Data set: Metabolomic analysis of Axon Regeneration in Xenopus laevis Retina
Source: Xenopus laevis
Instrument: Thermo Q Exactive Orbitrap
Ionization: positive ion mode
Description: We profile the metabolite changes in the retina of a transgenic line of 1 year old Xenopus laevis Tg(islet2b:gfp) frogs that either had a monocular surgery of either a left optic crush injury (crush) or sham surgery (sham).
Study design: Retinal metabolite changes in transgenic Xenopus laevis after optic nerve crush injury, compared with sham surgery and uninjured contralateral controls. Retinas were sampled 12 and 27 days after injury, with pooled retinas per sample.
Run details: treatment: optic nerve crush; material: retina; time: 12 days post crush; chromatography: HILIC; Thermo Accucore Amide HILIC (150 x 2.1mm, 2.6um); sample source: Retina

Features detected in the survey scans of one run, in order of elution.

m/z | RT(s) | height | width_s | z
88.1125 | 727 | 1.1e5 | 6 | 1
97.0764 | 727 | 1.0e5 | 6 | 1
102.1280 | 727 | 1.0e5 | 6 | 1
95.0608 | 727 | 9.7e4 | 6 | -
337.1456 | 727 | 8.1e4 | 9 | -
105.0425 | 729 | 8.8e5 | 4 | 1
74.0970 | 730 | 1.1e6 | 5 | -
279.0927 | 731 | 2.2e5 | 9 | -
352.1816 | 731 | 1.5e5 | 9 | -
324.1504 | 731 | 1.0e5 | 9 | 1
105.0426 | 737 | 2.4e5 | 8 | -
74.0970 | 738 | 8.3e5 | 4 | -
113.1074 | 738 | 1.4e5 | 5 | -
74.0970 | 740 | 1.3e6 | 8 | -
279.0927 | 743 | 7.2e5 | 4 | 1
102.0916 | 743 | 6.9e5 | 6 | -
113.1075 | 743 | 6.4e5 | 7 | 1
352.1817 | 743 | 4.7e5 | 4 | 1
273.1666 | 743 | 4.6e5 | 4 | 1
332.3303 | 743 | 2.9e5 | 8 | 1
324.1505 | 743 | 2.8e5 | 4 | 1
298.3098 | 743 | 2.2e5 | 10 | 1
304.2991 | 743 | 2.1e5 | 8 | 1
83.0609 | 743 | 2.1e5 | 8 | -
263.0883 | 743 | 2.1e5 | 8 | 1
256.2993 | 743 | 2.0e5 | 8 | 1
337.1456 | 743 | 2.0e5 | 4 | 1
217.1043 | 743 | 1.7e5 | 4 | 1
282.3149 | 743 | 1.6e5 | 10 | -
353.1445 | 743 | 1.6e5 | 7 | 1
313.1978 | 743 | 1.4e5 | 4 | 1
196.2056 | 743 | 1.3e5 | 7 | 1
146.1173 | 743 | 1.3e5 | 12 | -
331.2083 | 743 | 1.2e5 | 7 | 1
111.0919 | 743 | 1.1e5 | 10 | -
215.1250 | 743 | 1.1e5 | 4 | 1
182.1900 | 743 | 1.0e5 | 7 | -
277.1135 | 743 | 1.0e5 | 8 | 1
300.3254 | 743 | 1.0e5 | 8 | 1
255.1561 | 743 | 1.0e5 | 4 | 1
125.1073 | 743 | 9.6e4 | 4 | 1
296.2425 | 743 | 9.0e4 | 4 | -
308.2424 | 743 | 8.5e4 | 4 | -
250.2008 | 743 | 8.3e4 | 4 | -
130.1589 | 743 | 8.1e4 | 7 | -
261.1303 | 743 | 7.8e4 | 7 | 1
102.0916 | 745 | 1.2e6 | 6 | -
105.0425 | 745 | 9.2e5 | 10 | 1
86.0969 | 745 | 7.7e5 | 6 | -
95.0608 | 745 | 8.1e4 | 4 | -
144.9819 | 747 | 4.3e5 | 4 | -
83.0609 | 747 | 2.0e5 | 6 | -
146.9800 | 747 | 1.8e5 | 4 | 1
79.9902 | 747 | 8.2e4 | 12 | -
102.0915 | 748 | 1.9e5 | 6 | -
105.1106 | 750 | 3.0e5 | 4 | 1
88.1126 | 750 | 2.8e5 | 4 | -
102.1280 | 750 | 1.6e5 | 4 | 1
75.1004 | 750 | 1.3e5 | 4 | -
103.0950 | 750 | 7.7e4 | 4 | -
113.1074 | 758 | 2.9e5 | 6 | -
86.0968 | 759 | 2.9e5 | 7 | -
324.1505 | 760 | 6.0e5 | 7 | 1
105.0426 | 760 | 4.4e5 | 4 | 1
83.0609 | 760 | 2.6e5 | 5 | -
146.1174 | 760 | 1.5e5 | 4 | -
95.0608 | 760 | 1.1e5 | 4 | -
103.0951 | 760 | 9.9e4 | 4 | -
87.1003 | 760 | 8.8e4 | 4 | -
144.9820 | 768 | 1.2e6 | 6 | 1
113.1075 | 768 | 1.1e6 | 7 | 1
263.0885 | 768 | 7.8e5 | 5 | 1
332.3306 | 768 | 7.0e5 | 4 | 1
298.3100 | 768 | 6.7e5 | 4 | 1
88.1126 | 768 | 5.9e5 | 4 | 1
273.1668 | 768 | 5.7e5 | 6 | 1
146.1175 | 768 | 5.7e5 | 3 | -
105.0426 | 768 | 5.6e5 | 4 | -
282.3152 | 768 | 5.3e5 | 4 | 1
304.2994 | 768 | 5.1e5 | 4 | 1
296.2427 | 768 | 4.9e5 | 7 | 1
105.1106 | 768 | 4.8e5 | 4 | -
196.2057 | 768 | 4.6e5 | 25 | 1
256.2995 | 768 | 4.5e5 | 4 | 1
203.1753 | 768 | 3.9e5 | 6 | 1
182.1901 | 768 | 3.5e5 | 24 | 1
277.1137 | 768 | 3.4e5 | 7 | -
240.1801 | 768 | 3.4e5 | 7 | 1
300.3257 | 768 | 2.8e5 | 4 | 1
532.3833 | 768 | 2.5e5 | 25 | -
251.1849 | 768 | 2.3e5 | 7 | 1
132.1019 | 768 | 2.3e5 | 3 | -
337.1458 | 768 | 2.1e5 | 7 | 1
300.2011 | 768 | 2.0e5 | 17 | -
360.3618 | 768 | 2.0e5 | 5 | 1
344.2272 | 768 | 1.9e5 | 16 | -
336.2738 | 768 | 1.9e5 | 8 | 1
217.1044 | 768 | 1.9e5 | 6 | -
167.1542 | 768 | 1.9e5 | 4 | -
118.1228 | 768 | 1.7e5 | 4 | -
215.1252 | 768 | 1.7e5 | 6 | -
354.2843 | 768 | 1.6e5 | 17 | 1
119.1181 | 768 | 1.5e5 | 4 | -
250.2009 | 768 | 1.5e5 | 7 | -
296.2944 | 768 | 1.4e5 | 3 | 1
79.9903 | 768 | 1.1e5 | 4 | -
103.0950 | 768 | 1.1e5 | 4 | -
222.1697 | 768 | 1.1e5 | 8 | -
261.1305 | 768 | 1.1e5 | 8 | 1
193.1334 | 768 | 1.1e5 | 7 | 1
212.1489 | 768 | 1.1e5 | 8 | -
346.3099 | 768 | 1.0e5 | 4 | 1
116.1072 | 768 | 1.0e5 | 4 | -
350.1662 | 768 | 9.7e4 | 6 | 1
621.4390 | 768 | 9.7e4 | 23 | -
155.1444 | 768 | 9.2e4 | 3 | -
391.1927 | 768 | 8.3e4 | 7 | 1
387.0865 | 768 | 8.2e4 | 8 | -
318.2918 | 768 | 8.1e4 | 4 | -
372.2585 | 768 | 8.1e4 | 15 | 1
460.2753 | 768 | 8.0e4 | 23 | -
127.1230 | 768 | 7.9e4 | 4 | -
118.0864 | 768 | 7.9e4 | 4 | -
322.1350 | 768 | 7.9e4 | 6 | 1
277.0773 | 768 | 7.8e4 | 6 | -
195.1225 | 768 | 7.8e4 | 7 | -
312.2892 | 768 | 7.6e4 | 4 | -
350.3258 | 768 | 7.6e4 | 7 | -
326.2530 | 770 | 2.7e5 | 22 | 1
437.2348 | 770 | 8.5e4 | 23 | -
366.2843 | 770 | 7.6e4 | 15 | 1
102.1281 | 773 | 9.8e5 | 4 | -
87.1004 | 773 | 6.6e5 | 4 | -
83.0609 | 773 | 5.5e5 | 7 | 1
103.0951 | 773 | 5.1e5 | 4 | -
100.1125 | 773 | 3.1e5 | 4 | -
576.4095 | 773 | 3.0e5 | 23 | 1
111.0919 | 773 | 2.9e5 | 4 | -
130.1590 | 773 | 2.9e5 | 24 | -
95.0609 | 773 | 2.3e5 | 4 | -
114.1279 | 773 | 2.3e5 | 8 | -
79.9903 | 773 | 2.0e5 | 7 | -
664.4617 | 773 | 1.9e5 | 23 | 1
89.1160 | 773 | 1.9e5 | 4 | -
388.2533 | 773 | 1.8e5 | 22 | -
278.0669 | 773 | 1.7e5 | 4 | -
97.0765 | 773 | 1.5e5 | 4 | -
81.0453 | 773 | 1.4e5 | 4 | -
708.4879 | 773 | 1.4e5 | 23 | -
432.2795 | 773 | 1.3e5 | 16 | -
105.1044 | 773 | 1.3e5 | 5 | -
123.0792 | 773 | 1.3e5 | 4 | -
90.0919 | 773 | 1.2e5 | 4 | -
474.2910 | 773 | 1.2e5 | 23 | -
108.0578 | 773 | 1.1e5 | 4 | -
94.0656 | 773 | 1.1e5 | 4 | -
476.3057 | 773 | 9.3e4 | 13 | -
533.3868 | 773 | 8.1e4 | 20 | 1
752.5141 | 773 | 8.1e4 | 24 | -
101.1078 | 773 | 8.1e4 | 4 | -
353.1445 | 777 | 1.3e6 | 4 | 1
203.1751 | 777 | 1.2e6 | 7 | 1
277.1135 | 777 | 9.9e5 | 4 | 1
132.1018 | 777 | 9.1e5 | 4 | -
300.3254 | 777 | 8.5e5 | 4 | 1
167.1540 | 777 | 7.5e5 | 4 | 1
296.2426 | 777 | 5.7e5 | 8 | 1
360.3616 | 777 | 5.3e5 | 4 | 1
337.1456 | 777 | 5.2e5 | 4 | 1
296.2941 | 777 | 5.1e5 | 4 | 1
217.1043 | 777 | 4.9e5 | 4 | -
118.1227 | 777 | 4.8e5 | 4 | 1
240.1801 | 777 | 4.7e5 | 7 | 1
119.1179 | 777 | 4.5e5 | 4 | -
313.1978 | 777 | 4.2e5 | 4 | -
346.3096 | 777 | 4.0e5 | 4 | 1
371.0914 | 777 | 3.6e5 | 4 | 1
308.2425 | 777 | 3.6e5 | 24 | -
116.1071 | 777 | 3.5e5 | 4 | -
251.1849 | 777 | 3.3e5 | 7 | 1
215.1251 | 777 | 3.3e5 | 6 | 1
620.4355 | 777 | 3.2e5 | 4 | -
155.1442 | 777 | 3.1e5 | 4 | -
305.1563 | 777 | 3.1e5 | 4 | -
312.2889 | 777 | 3.0e5 | 4 | -
268.2113 | 777 | 2.9e5 | 7 | -
125.1073 | 777 | 2.7e5 | 4 | -
336.2737 | 777 | 2.7e5 | 7 | -
270.2785 | 777 | 2.6e5 | 4 | -
597.3387 | 777 | 2.5e5 | 4 | -
261.1303 | 777 | 2.5e5 | 4 | -
387.0862 | 777 | 2.5e5 | 4 | -
127.1229 | 777 | 2.3e5 | 4 | -
318.2784 | 777 | 2.3e5 | 4 | 1
250.2008 | 777 | 2.3e5 | 7 | -
160.1329 | 777 | 2.2e5 | 4 | -
488.3571 | 777 | 2.2e5 | 4 | -
153.1384 | 777 | 2.2e5 | 4 | -
495.0895 | 777 | 2.2e5 | 4 | 1
280.2993 | 777 | 2.2e5 | 4 | -
